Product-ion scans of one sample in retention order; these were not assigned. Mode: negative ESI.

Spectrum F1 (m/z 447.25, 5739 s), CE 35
S [30-100%]: [279.25]
M [10-30%]: [211.19]
W [0-10%]: [253.12]

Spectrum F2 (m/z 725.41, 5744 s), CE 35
S [30-100%]: [679.25]
W [0-10%]: [429.23,634.83,664.81,680.99,705.10,706.67,707.46]

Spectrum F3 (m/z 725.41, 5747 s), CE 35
S [30-100%]: [679.12]
M [10-30%]: [705.00,706.26]
W [0-10%]: [211.19,249.56,429.35,687.74,707.12,707.74,725.52]

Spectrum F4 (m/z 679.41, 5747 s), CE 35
S [30-100%]: [211.16,212.19,249.20,250.30,429.31,430.20,447.27,448.20]
M [10-30%]: [633.81,661.56]

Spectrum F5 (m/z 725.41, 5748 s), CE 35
S [30-100%]: [643.24,653.62,666.37,680.51,691.27,708.76]
M [10-30%]: [429.44,469.15,623.48,711.76]

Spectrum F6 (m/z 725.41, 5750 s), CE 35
S [30-100%]: [678.64,679.24]
M [10-30%]: [211.12,343.20,623.20,680.89,706.63,707.60]
W [0-10%]: [447.31,705.12]

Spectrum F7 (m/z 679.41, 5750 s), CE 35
S [30-100%]: [211.10,212.28,249.16,430.25,448.22,636.29,661.41,662.46]
M [10-30%]: [429.23,447.20]

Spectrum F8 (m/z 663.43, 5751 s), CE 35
S [30-100%]: [541.19,559.09,599.10,617.26,644.78,645.62]
M [10-30%]: [500.95,601.70,605.32,618.95]

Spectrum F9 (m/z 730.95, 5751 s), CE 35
S [30-100%]: [219.05,281.06,331.29,481.05,692.34,712.44,713.52]
M [10-30%]: [380.95,430.93,687.55]

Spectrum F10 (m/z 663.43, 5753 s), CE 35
S [30-100%]: [541.31,559.36,617.26,645.60]
M [10-30%]: [483.49,501.16,523.46,599.27]
W [0-10%]: [605.18,643.13]

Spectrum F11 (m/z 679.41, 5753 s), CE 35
S [30-100%]: [211.05,212.08,250.27,429.19,430.25,447.17,448.32,661.74]
M [10-30%]: [249.24,662.43]

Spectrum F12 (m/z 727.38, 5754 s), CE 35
S [30-100%]: [341.15,495.60,580.48,651.12,667.41,681.82,682.56,709.43,710.44,713.55]

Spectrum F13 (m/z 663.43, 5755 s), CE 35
S [30-100%]: [617.30]
M [10-30%]: [501.25,541.39,559.28,599.17,601.54,619.22,645.23]
W [0-10%]: [483.32,591.51]

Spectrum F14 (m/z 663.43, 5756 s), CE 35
S [30-100%]: [560.31,605.86,618.27,645.60]
M [10-30%]: [542.15,600.35,601.56,606.53,617.35,646.71]

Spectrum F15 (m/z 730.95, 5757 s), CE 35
S [30-100%]: [279.50,281.09,331.02,381.01,430.99,497.52,530.93,588.38,596.57,712.29]

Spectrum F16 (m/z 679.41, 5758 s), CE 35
S [30-100%]: [211.12,249.27,429.30,447.14,635.22]
M [10-30%]: [277.34,415.43,633.34,660.72,661.61]

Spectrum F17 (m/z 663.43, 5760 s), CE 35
S [30-100%]: [618.13]
M [10-30%]: [484.44,541.61,542.36,560.38,601.81,605.70,645.53,646.67]
W [0-10%]: [649.33]

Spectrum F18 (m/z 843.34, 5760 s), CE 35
S [30-100%]: [443.30,487.29,635.20,653.27,667.31,799.14]
M [10-30%]: [307.18,351.23,355.22,473.31]

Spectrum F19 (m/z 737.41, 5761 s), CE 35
S [30-100%]: [691.22]

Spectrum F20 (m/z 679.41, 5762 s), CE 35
S [30-100%]: [211.24,249.26,429.28,447.11,635.37,661.54]
M [10-30%]: [277.14,615.19,632.89,660.83]

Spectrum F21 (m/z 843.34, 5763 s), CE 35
S [30-100%]: [487.20,667.29]
M [10-30%]: [307.11,310.22,341.06,351.06,443.21,635.32]
W [0-10%]: [653.27,799.26]

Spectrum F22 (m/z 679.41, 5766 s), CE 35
S [30-100%]: [211.22,249.30,429.31,447.11,635.07,661.52]
M [10-30%]: [277.30,443.35,605.47,633.13]

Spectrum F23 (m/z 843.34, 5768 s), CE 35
S [30-100%]: [443.25,487.24,635.32,667.29]
M [10-30%]: [307.25,351.22,473.23,653.32,799.47,825.83]

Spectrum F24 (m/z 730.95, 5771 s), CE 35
S [30-100%]: [280.94,331.21,381.11,595.19,684.21,712.26,713.70]
M [10-30%]: [269.30,418.96,715.28]

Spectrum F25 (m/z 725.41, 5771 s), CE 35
S [30-100%]: [679.17,705.05,706.62]
M [10-30%]: [277.30,429.23,505.07,653.57,680.43,681.23,707.72]

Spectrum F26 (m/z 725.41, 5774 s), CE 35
S [30-100%]: [679.19]
M [10-30%]: [571.45,641.38,678.57,681.26,691.31,704.81,705.95,707.39]
W [0-10%]: [665.52]

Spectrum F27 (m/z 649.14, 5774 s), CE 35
S [30-100%]: [605.05]
M [10-30%]: [603.44,605.77]
W [0-10%]: [307.06,417.17,587.68,589.23,594.37,630.91,631.84]

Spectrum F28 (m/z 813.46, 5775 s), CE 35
S [30-100%]: [443.20,508.62,644.26,695.15,735.49,745.59,767.30,793.05,793.77]
M [10-30%]: [493.25]

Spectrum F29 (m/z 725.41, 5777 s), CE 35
S [30-100%]: [679.13,707.42]
M [10-30%]: [279.20,663.67,666.58,681.23,691.71,708.46]
W [0-10%]: [689.24,704.73]

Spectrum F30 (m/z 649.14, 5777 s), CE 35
S [30-100%]: [605.15]
M [10-30%]: [589.44,603.45,631.78]
W [0-10%]: [536.26,585.48,587.74,594.05,602.18,630.65]

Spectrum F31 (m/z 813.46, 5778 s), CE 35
S [30-100%]: [745.01,792.98,795.97]
M [10-30%]: [395.33,625.50,738.39,750.70,753.23,795.12,813.59]

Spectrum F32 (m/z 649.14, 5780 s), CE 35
S [30-100%]: [605.18]
M [10-30%]: [602.92,631.16,631.89]
W [0-10%]: [547.40,564.04,587.71,595.42,603.69,605.80]

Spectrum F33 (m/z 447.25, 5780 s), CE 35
S [30-100%]: [280.26]
M [10-30%]: [279.25]
W [0-10%]: [431.31]

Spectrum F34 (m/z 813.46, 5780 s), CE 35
S [30-100%]: [293.47,343.18,431.18,509.57,733.10,735.64,766.04,769.55,792.91,794.62]

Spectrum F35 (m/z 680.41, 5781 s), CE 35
S [30-100%]: [211.17,278.38,448.34,633.70,661.50,662.57]
M [10-30%]: [249.38,429.39,430.83,636.26]

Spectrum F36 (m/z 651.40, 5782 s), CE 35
S [30-100%]: [215.23,255.23,607.36,633.57]
M [10-30%]: [453.29,565.65,589.75,604.92,614.91,632.61]

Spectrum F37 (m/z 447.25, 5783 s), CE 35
S [30-100%]: [279.40,280.29]
W [0-10%]: [429.51,431.26]

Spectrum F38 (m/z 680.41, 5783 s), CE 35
S [30-100%]: [211.13,212.22,249.22,250.27,429.42,620.62,634.31,636.04,661.70,662.68]

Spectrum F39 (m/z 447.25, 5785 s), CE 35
S [30-100%]: [279.22]

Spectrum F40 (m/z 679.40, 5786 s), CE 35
S [30-100%]: [211.12,249.20,277.25,429.22,447.17,633.49,635.05,661.56]
M [10-30%]: [401.25,605.04]

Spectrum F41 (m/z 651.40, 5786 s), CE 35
S [30-100%]: [215.18,255.34,453.32]
M [10-30%]: [588.69,589.63,591.47,604.56,607.07,633.53]
W [0-10%]: [607.87]

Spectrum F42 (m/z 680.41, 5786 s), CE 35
S [30-100%]: [211.21,277.32,281.11,330.75,622.63,634.21,636.38,661.54,662.65,680.80]

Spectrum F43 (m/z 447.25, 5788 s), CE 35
S [30-100%]: [279.22]

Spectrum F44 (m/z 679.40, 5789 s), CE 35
S [30-100%]: [211.17,249.26,277.35,635.23,661.62]
M [10-30%]: [401.35,429.22,512.78,634.46,660.72]

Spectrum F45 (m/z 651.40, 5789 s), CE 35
S [30-100%]: [215.18,255.16,453.25,633.54]
M [10-30%]: [563.50,589.58,591.37,597.34,607.42,632.69]

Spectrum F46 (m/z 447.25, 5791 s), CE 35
S [30-100%]: [279.23]

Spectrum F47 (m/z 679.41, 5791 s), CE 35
S [30-100%]: [211.19,249.28,277.27,635.18,661.48]
M [10-30%]: [401.28,429.29,447.25,615.14,660.53]

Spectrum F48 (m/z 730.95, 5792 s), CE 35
S [30-100%]: [381.06,419.08,684.59,712.63,713.38,714.74]
M [10-30%]: [268.87,331.08,431.13,550.55]

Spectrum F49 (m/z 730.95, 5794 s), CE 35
S [30-100%]: [281.08,331.20,381.07,431.09,469.10,580.81,684.60,712.71,713.37,714.45]

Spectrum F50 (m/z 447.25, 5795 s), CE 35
S [30-100%]: [279.18,280.31]
W [0-10%]: [429.59,431.25]

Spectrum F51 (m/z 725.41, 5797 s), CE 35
S [30-100%]: [679.16]
M [10-30%]: [277.24,706.64,707.41]
W [0-10%]: [507.40,648.87,680.56,685.21,704.76,708.29]

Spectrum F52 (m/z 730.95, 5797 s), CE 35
S [30-100%]: [255.37,281.04,330.97,342.29,530.99,684.28,686.56,687.74,712.12,713.30]

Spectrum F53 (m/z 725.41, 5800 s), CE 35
S [30-100%]: [679.13]
M [10-30%]: [277.28,707.38]
W [0-10%]: [279.21,437.38,513.06,641.20,681.38,704.88,706.44]

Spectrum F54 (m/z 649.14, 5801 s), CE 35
S [30-100%]: [605.33]
M [10-30%]: [563.64,587.56,589.41,603.54,631.46]
W [0-10%]: [564.91,586.87,630.43,649.29]

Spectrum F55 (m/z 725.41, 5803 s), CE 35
S [30-100%]: [679.09]
M [10-30%]: [277.24]
W [0-10%]: [401.17,405.31,437.46,513.26,680.93,704.95,706.92,707.77]

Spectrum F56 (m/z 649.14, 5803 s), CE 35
S [30-100%]: [605.24]
M [10-30%]: [587.81,604.54,630.48,631.47]
W [0-10%]: [394.81,497.37,589.45,603.41,629.26]

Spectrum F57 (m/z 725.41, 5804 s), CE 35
S [30-100%]: [680.22]
M [10-30%]: [707.32,708.97]
W [0-10%]: [277.45,340.11,579.73,597.64,621.75,647.48,682.35]

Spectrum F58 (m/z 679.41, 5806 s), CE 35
S [30-100%]: [277.30,278.33,401.21,661.55]
M [10-30%]: [402.24,419.17,513.90,617.74,635.73,636.46]

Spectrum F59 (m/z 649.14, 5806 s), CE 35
S [30-100%]: [605.19]
M [10-30%]: [587.47,603.60,631.64]
W [0-10%]: [586.40,589.53,594.22,613.02,630.46,649.17]

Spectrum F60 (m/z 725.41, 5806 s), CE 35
S [30-100%]: [680.22]
M [10-30%]: [401.45,679.61,707.51,708.78]
W [0-10%]: [408.03,556.04,666.09,682.65,706.19]

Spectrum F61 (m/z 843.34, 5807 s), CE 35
S [30-100%]: [487.20,635.48,667.36,799.24]
M [10-30%]: [340.21,351.18,355.05,442.99,505.24,653.35]

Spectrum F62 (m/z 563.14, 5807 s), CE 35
S [30-100%]: [269.11]
M [10-30%]: [431.16]
W [0-10%]: [311.08,443.18,519.63,545.38]

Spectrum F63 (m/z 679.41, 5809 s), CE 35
S [30-100%]: [277.28,278.28,661.61]
M [10-30%]: [211.22,249.14,280.88,401.19,402.27,513.99,662.69]

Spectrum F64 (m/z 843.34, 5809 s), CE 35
S [30-100%]: [443.22,487.38,635.38,667.26]
M [10-30%]: [351.12,431.02,473.28,653.49,799.18,826.59]

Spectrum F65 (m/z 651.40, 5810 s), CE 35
S [30-100%]: [215.24,255.30,453.38,591.52,633.63]
M [10-30%]: [605.40,606.50,607.39,632.60]
W [0-10%]: [571.80]

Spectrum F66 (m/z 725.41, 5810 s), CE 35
S [30-100%]: [680.30]
M [10-30%]: [279.29,536.31,652.52,653.33,679.38,708.02]
W [0-10%]: [608.40,663.54,707.05]

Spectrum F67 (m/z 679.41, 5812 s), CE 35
S [30-100%]: [277.21,401.30]
M [10-30%]: [249.36,419.27,447.06,513.06,635.10]
W [0-10%]: [211.18,660.91,661.70]

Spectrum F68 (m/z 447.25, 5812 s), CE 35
S [30-100%]: [279.21]

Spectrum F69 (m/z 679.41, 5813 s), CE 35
S [30-100%]: [277.23,278.33,661.64]
M [10-30%]: [401.13,402.25,419.31,514.05,635.14,636.17,662.67]

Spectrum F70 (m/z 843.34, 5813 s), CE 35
S [30-100%]: [487.27,667.21,799.32]
M [10-30%]: [351.35,355.23,443.27,505.09,635.36,653.34,800.18]

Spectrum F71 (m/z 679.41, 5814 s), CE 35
S [30-100%]: [277.22]
M [10-30%]: [401.27,419.19,513.17,635.17,660.58,661.59]
W [0-10%]: [211.18,249.25,605.25]

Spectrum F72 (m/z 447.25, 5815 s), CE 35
S [30-100%]: [279.27]

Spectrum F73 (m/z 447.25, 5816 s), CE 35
S [30-100%]: [279.28,280.27]
W [0-10%]: [431.32]

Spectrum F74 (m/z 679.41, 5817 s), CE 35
S [30-100%]: [277.29]
M [10-30%]: [401.26,419.21,513.11,635.12,661.41]
W [0-10%]: [211.22,249.29,429.20,633.28]

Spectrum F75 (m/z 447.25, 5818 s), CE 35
S [30-100%]: [279.25]

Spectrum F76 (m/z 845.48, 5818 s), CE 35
S [30-100%]: [699.43]
M [10-30%]: [553.56,780.91]
W [0-10%]: [535.55,681.46]

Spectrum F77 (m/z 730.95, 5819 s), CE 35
S [30-100%]: [280.92,331.04,381.09,469.11,536.42,580.96,662.48,712.37,713.37,715.57]

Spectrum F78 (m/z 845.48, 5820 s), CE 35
S [30-100%]: [699.43]
M [10-30%]: [553.39,780.94]
W [0-10%]: [535.47,681.53]

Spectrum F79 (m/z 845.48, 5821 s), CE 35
S [30-100%]: [699.58,700.50]
M [10-30%]: [554.51]
W [0-10%]: [536.39,553.44,682.25,782.04]

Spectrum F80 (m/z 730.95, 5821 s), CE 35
S [30-100%]: [281.21,381.09,480.93,530.85,669.47,671.55,687.21,687.90,712.94,713.71]

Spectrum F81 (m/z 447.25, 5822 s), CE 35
S [30-100%]: [279.21,280.32]
M [10-30%]: [431.19]

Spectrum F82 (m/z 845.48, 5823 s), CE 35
S [30-100%]: [699.47]
M [10-30%]: [553.49,780.95]
W [0-10%]: [535.44,681.54]

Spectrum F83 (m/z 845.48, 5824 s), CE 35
S [30-100%]: [700.47]
M [10-30%]: [554.55,699.50]
W [0-10%]: [536.43,553.52,682.49]

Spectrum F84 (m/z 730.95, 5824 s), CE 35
S [30-100%]: [269.03,280.99,331.12,418.89,481.06,581.14,686.61,710.70,711.90,713.53]

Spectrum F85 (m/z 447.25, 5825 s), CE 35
S [30-100%]: [280.29]
M [10-30%]: [279.26]
W [0-10%]: [431.26]

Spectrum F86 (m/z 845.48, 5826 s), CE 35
S [30-100%]: [699.62,700.44]
M [10-30%]: [553.48,554.66]
W [0-10%]: [535.41,536.42,682.55,781.94]

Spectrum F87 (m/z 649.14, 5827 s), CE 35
S [30-100%]: [605.06]
M [10-30%]: [630.55,631.39]
W [0-10%]: [517.64,577.31,587.67,588.48,591.79,605.79,613.59]

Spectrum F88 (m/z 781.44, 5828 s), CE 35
S [30-100%]: [735.44]
M [10-30%]: [277.39,717.46,762.90]
W [0-10%]: [221.08,457.22,475.45,721.66,737.33,763.64]

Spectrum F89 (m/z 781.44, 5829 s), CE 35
S [30-100%]: [735.45]
M [10-30%]: [277.28]
W [0-10%]: [221.15,268.98,457.23,475.33,717.26,762.62,763.57]

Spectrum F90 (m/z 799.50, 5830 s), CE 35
S [30-100%]: [413.36,431.39,487.32,505.27]
W [0-10%]: [311.34,345.42,695.38,707.59,725.38,781.58]

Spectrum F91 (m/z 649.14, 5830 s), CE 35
S [30-100%]: [605.36]
M [10-30%]: [588.97,603.58,631.62]
W [0-10%]: [255.40,561.54,577.53,587.62,604.62,630.58]

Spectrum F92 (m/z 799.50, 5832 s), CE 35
S [30-100%]: [413.27,487.26,505.38]
M [10-30%]: [431.42]
W [0-10%]: [311.32,725.40,781.56]

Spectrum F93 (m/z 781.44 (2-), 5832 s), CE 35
S [30-100%]: [735.46]
M [10-30%]: [277.22,457.07,475.14,763.59]
W [0-10%]: [380.85,717.35,744.98]

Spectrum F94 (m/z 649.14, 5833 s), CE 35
S [30-100%]: [605.20]
M [10-30%]: [603.55,631.62]
W [0-10%]: [575.74,587.59,588.67,589.82,591.28,602.46,630.77]

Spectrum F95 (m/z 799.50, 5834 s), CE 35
S [30-100%]: [413.29,414.28,487.31,488.35,505.26,506.39]
M [10-30%]: [311.44,431.39,432.28]
W [0-10%]: [782.35]

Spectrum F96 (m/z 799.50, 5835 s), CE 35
S [30-100%]: [413.35,431.36,487.36,505.36]
W [0-10%]: [311.24,725.30]

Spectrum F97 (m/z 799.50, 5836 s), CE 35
S [30-100%]: [413.32,414.30,487.27,488.28,505.33,506.32]
M [10-30%]: [431.40,432.34,726.13,781.84]

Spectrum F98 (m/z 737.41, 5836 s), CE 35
S [30-100%]: [691.26]
M [10-30%]: [277.31,693.16,718.87]
W [0-10%]: [397.16,563.31,649.55,677.16,679.54,719.66]

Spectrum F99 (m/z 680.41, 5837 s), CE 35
S [30-100%]: [212.05,249.28,277.27,278.20,617.61,621.47,636.06,661.64,662.58]
M [10-30%]: [634.28]

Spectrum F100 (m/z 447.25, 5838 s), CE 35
S [30-100%]: [279.27]

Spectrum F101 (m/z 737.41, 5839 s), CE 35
S [30-100%]: [691.19]
M [10-30%]: [719.56]
W [0-10%]: [277.33,475.47,512.99,621.77,661.60,717.03,718.12]

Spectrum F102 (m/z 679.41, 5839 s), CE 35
S [30-100%]: [277.42,635.06,661.57]
M [10-30%]: [211.16,249.21,447.26,617.45,619.63,621.27,660.62]

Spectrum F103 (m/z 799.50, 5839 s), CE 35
S [30-100%]: [413.19,414.34,432.30,487.26,488.36,505.33,506.34]
M [10-30%]: [431.35,725.87]
W [0-10%]: [345.39]

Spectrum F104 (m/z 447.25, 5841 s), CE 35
S [30-100%]: [279.21]

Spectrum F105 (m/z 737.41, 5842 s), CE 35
S [30-100%]: [691.23]
M [10-30%]: [277.28]
W [0-10%]: [279.16,591.38,658.32,677.55,693.47,717.00,718.68,719.58]

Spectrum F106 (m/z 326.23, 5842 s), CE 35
S [30-100%]: [135.02,183.01]
M [10-30%]: [174.08,189.05,242.19,257.25,281.10,282.22,307.22,326.33]

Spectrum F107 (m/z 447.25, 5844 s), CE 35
S [30-100%]: [279.29]

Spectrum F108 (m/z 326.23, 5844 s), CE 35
S [30-100%]: [135.07,183.03]
M [10-30%]: [174.07,184.10,189.16,242.23,257.26,326.35]
W [0-10%]: [175.08,282.39]

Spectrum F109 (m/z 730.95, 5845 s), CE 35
S [30-100%]: [280.97,331.02,381.07,430.95,531.10,627.30,651.54,706.83,712.41,713.44]

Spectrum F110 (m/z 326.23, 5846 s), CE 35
S [30-100%]: [135.05,182.98,257.18]
M [10-30%]: [174.04,184.07,189.09,242.16,281.35,307.29,326.25]

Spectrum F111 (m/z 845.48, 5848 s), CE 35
S [30-100%]: [699.46]
M [10-30%]: [553.44,781.05]
W [0-10%]: [535.47,681.40]

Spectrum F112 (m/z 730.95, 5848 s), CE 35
S [30-100%]: [219.08,281.01,331.07,430.80,662.66,712.49,713.59]
M [10-30%]: [418.92,530.93,716.14]

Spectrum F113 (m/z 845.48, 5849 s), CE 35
S [30-100%]: [699.42]
M [10-30%]: [553.51,781.01]
W [0-10%]: [535.46,681.42]

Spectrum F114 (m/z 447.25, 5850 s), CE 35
S [30-100%]: [279.25,280.28]
W [0-10%]: [431.36]

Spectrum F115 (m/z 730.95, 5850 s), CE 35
S [30-100%]: [281.03,331.12,369.10,662.26,711.18,712.46,713.46]
M [10-30%]: [381.02,517.66,686.36]

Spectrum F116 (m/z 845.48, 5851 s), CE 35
S [30-100%]: [699.71,700.50]
M [10-30%]: [554.53]
W [0-10%]: [535.42,536.47,553.55,681.75,682.58,782.01]

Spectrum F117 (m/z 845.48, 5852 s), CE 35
S [30-100%]: [699.43]
M [10-30%]: [553.38]
W [0-10%]: [535.52,681.52,780.98]

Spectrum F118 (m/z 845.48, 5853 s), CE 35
S [30-100%]: [699.42,700.38]
M [10-30%]: [554.54]
W [0-10%]: [536.36,553.47,682.47]

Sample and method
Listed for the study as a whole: Petroselinum crispum, blank sample
Acquired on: LTQ-FT (Thermo Fisher Scientific)
Run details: cultivar: Paramount; tissue: shoot; treatment: greenhouse grown, 15N labeled
Dataset: LC-MS analysis of parsley
